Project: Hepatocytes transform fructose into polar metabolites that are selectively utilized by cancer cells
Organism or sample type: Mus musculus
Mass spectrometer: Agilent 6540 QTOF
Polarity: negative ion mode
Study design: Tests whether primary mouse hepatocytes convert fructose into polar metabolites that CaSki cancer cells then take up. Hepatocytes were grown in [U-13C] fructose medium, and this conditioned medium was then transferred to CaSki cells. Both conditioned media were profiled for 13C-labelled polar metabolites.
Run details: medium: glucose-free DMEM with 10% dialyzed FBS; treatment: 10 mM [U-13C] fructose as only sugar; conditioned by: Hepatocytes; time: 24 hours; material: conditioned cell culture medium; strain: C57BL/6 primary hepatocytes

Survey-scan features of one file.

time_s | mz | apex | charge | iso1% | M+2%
303 | 394.856 | 3.4e3 | - | - | -
305 | 392.859 | 8.1e3 | - | - | -
305 | 346.873 | 7.8e3 | - | - | -
305 | 458.831 | 6.3e3 | - | - | -
306 | 352.866 | 9.5e3 | 1 | 7 | 36
308 | 498.823 | 3.9e3 | - | - | -
309 | 246.901 | 1.6e4 | 1 | 5 | -
309 | 288.892 | 4.8e3 | - | - | -
310 | 286.894 | 1.2e4 | - | - | -
310 | 450.819 | 3.1e3 | - | - | -
311 | 180.929 | 2.4e4 | 1 | 3 | -
312 | 248.898 | 5.4e3 | - | - | -
312 | 410.825 | 4.5e3 | - | - | -
313 | 344.853 | 5.2e3 | - | - | -
313 | 346.866 | 5.0e3 | - | - | -
313 | 136.866 | 3.2e3 | - | - | -
314 | 225.068 | 4.3e3 | 1 | 17 | -
315 | 142.933 | 8.5e3 | - | - | -
316 | 203.086 | 2.6e4 | 1 | 14 | -
316 | 158.947 | 1.3e4 | - | - | -
316 | 238.888 | 9.6e3 | - | - | -
316 | 306.856 | 3.7e3 | - | - | -
317 | 140.936 | 2.5e4 | - | - | -
317 | 182.927 | 9.3e3 | - | - | -
318 | 304.860 | 5.7e3 | - | - | -
319 | 240.885 | 6.3e3 | - | - | -
319 | 296.848 | 3.3e3 | - | - | -
319 | 114.952 | 3.1e3 | - | - | -
320 | 160.945 | 5.3e3 | - | - | -
320 | 298.844 | 3.0e3 | - | - | -
323 | 248.895 | 4.0e3 | - | - | -
324 | 120.951 | 9.4e3 | - | - | -
324 | 256.855 | 8.3e3 | - | - | -
324 | 258.851 | 7.7e3 | - | - | -
325 | 200.893 | 9.6e3 | - | - | -
326 | 74.963 | 3.7e4 | - | - | -
326 | 132.922 | 1.8e4 | - | - | -
326 | 198.895 | 1.5e4 | - | - | -
326 | 316.811 | 3.1e3 | - | - | -
328 | 118.953 | 2.6e4 | - | - | -
